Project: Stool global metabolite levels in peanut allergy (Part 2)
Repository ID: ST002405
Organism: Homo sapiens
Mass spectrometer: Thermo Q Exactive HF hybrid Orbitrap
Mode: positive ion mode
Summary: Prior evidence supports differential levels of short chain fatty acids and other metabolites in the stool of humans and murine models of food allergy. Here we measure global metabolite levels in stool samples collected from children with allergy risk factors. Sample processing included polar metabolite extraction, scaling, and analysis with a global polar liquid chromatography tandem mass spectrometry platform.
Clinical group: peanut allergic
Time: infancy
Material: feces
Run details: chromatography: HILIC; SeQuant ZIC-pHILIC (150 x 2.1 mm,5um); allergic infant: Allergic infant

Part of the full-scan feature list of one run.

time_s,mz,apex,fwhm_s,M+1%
1440,180.0447,1.7e5,148,-
1449,124.0416,1.8e5,32,-
1453,137.9842,2.2e5,14,-
1454,213.0987,1.7e5,70,-
1457,138.0917,1.8e5,39,-
1458,202.1917,1.9e5,80,8
1460,146.9807,2.3e5,107,-
1461,236.1837,1.5e5,69,-
1463,125.0383,2.5e5,45,-
1463,137.9842,2.3e5,9,-
1469,125.0383,2.1e5,25,-
1470,141.0512,2.3e5,48,10
1479,137.9842,2.1e5,21,-
1484,236.1845,1.6e5,22,-
1484,124.0417,1.5e5,9,-
1486,117.0915,4.0e5,5,-
1491,143.0400,1.4e5,160,-
1497,202.1917,1.7e5,38,-
1499,141.0512,2.2e5,18,8
1501,213.0986,1.3e5,29,-
1501,124.0417,1.3e5,10,-
1505,236.1832,1.7e5,81,-
1515,213.0985,1.3e5,33,-
1518,124.0416,1.4e5,19,-
1519,141.0512,1.3e5,4,-
1524,141.0512,1.6e5,34,-
1526,202.1916,1.6e5,13,-
1526,213.0988,1.3e5,37,-
1528,137.9842,2.2e5,41,-
1528,143.0400,1.2e5,8,-
1539,104.1268,2.4e5,204,-
1539,202.1917,1.5e5,26,8
1541,137.9842,1.9e5,11,-
1541,124.0416,1.4e5,37,-
1542,143.0400,1.4e5,17,-
1548,137.9842,2.1e5,17,-
1548,141.0512,1.8e5,30,-
1550,180.0448,1.3e5,49,-
1551,236.1844,1.6e5,49,-
1554,213.0989,1.6e5,18,8
1559,125.0383,1.8e5,18,-
1560,138.0917,1.3e5,34,-
1568,236.1833,2.0e5,106,-
1569,116.0711,5.4e5,21,-
1569,161.1078,1.4e5,25,-
1569,213.0986,1.2e5,40,-
1572,234.0775,1.6e5,120,-
1578,137.9842,2.7e5,49,-
1578,234.9182,2.6e5,19,-
1581,234.9179,2.4e5,26,-
1582,106.9720,6.7e5,25,-
1582,105.0428,2.3e5,28,2
1583,234.0778,1.7e5,48,-
1590,116.0711,4.8e5,15,3
1603,124.0416,1.2e5,13,-
1607,213.0987,1.3e5,37,-
1609,117.0915,3.9e5,29,-
1610,119.1184,1.6e5,90,-
1611,137.9842,2.1e5,5,-
1616,124.0417,1.3e5,17,-
1618,125.0383,1.8e5,41,-
1619,146.9807,1.9e5,102,-
1619,213.0987,1.4e5,26,-
1624,137.9842,2.2e5,28,-
1631,143.0400,2.0e5,68,-
1632,141.0512,1.9e5,67,-
1632,144.9277,1.9e5,5,-
1632,119.0401,1.6e5,56,-
1635,125.0383,2.2e5,25,-
1635,124.0416,1.4e5,18,-
1641,84.9119,3.8e5,21,-
1646,213.0988,1.4e5,28,-
1663,338.8304,1.4e5,18,-
1666,79.9905,6.3e5,27,-
1666,276.8325,1.4e5,17,-
1666,232.8426,1.2e5,17,-
1667,137.9806,3.0e5,39,-
1667,216.8682,2.7e5,22,-
1667,276.8304,1.6e5,15,-
1668,152.9205,2.1e5,27,8
1668,194.8774,1.3e5,21,-
1668,338.8331,1.3e5,17,-
1669,122.9460,1.6e5,29,-
1671,236.1843,1.8e5,104,-
1677,153.9581,1.3e5,39,-
1685,143.0400,1.5e5,14,-
1687,125.0384,1.2e5,11,-
1702,124.0416,1.8e5,17,2
1702,213.0986,1.7e5,42,-
1702,146.9807,1.4e5,67,-
1702,120.9726,1.2e5,7,7
1707,137.9841,1.5e5,16,7
1711,144.9278,3.3e5,10,-
1718,236.1835,2.0e5,41,-
1718,124.0416,1.6e5,12,-
1718,234.0772,1.2e5,12,-
1719,180.0447,1.2e5,47,-
1722,234.0772,1.2e5,12,-
1728,236.1838,1.8e5,67,-
1729,213.0986,2.0e5,38,-
1731,117.0914,4.1e5,118,-
1732,137.9842,2.0e5,48,-
1741,124.0416,1.6e5,14,-
1745,186.9444,2.0e5,48,-
1745,236.1841,1.7e5,41,4
1745,119.1183,1.2e5,70,-
1747,213.0986,1.9e5,12,-
1747,124.0416,1.7e5,22,-
1751,234.0775,1.4e5,21,-
1761,125.0383,2.4e5,105,-
1774,124.0416,1.8e5,26,-
1781,137.9842,2.4e5,39,-
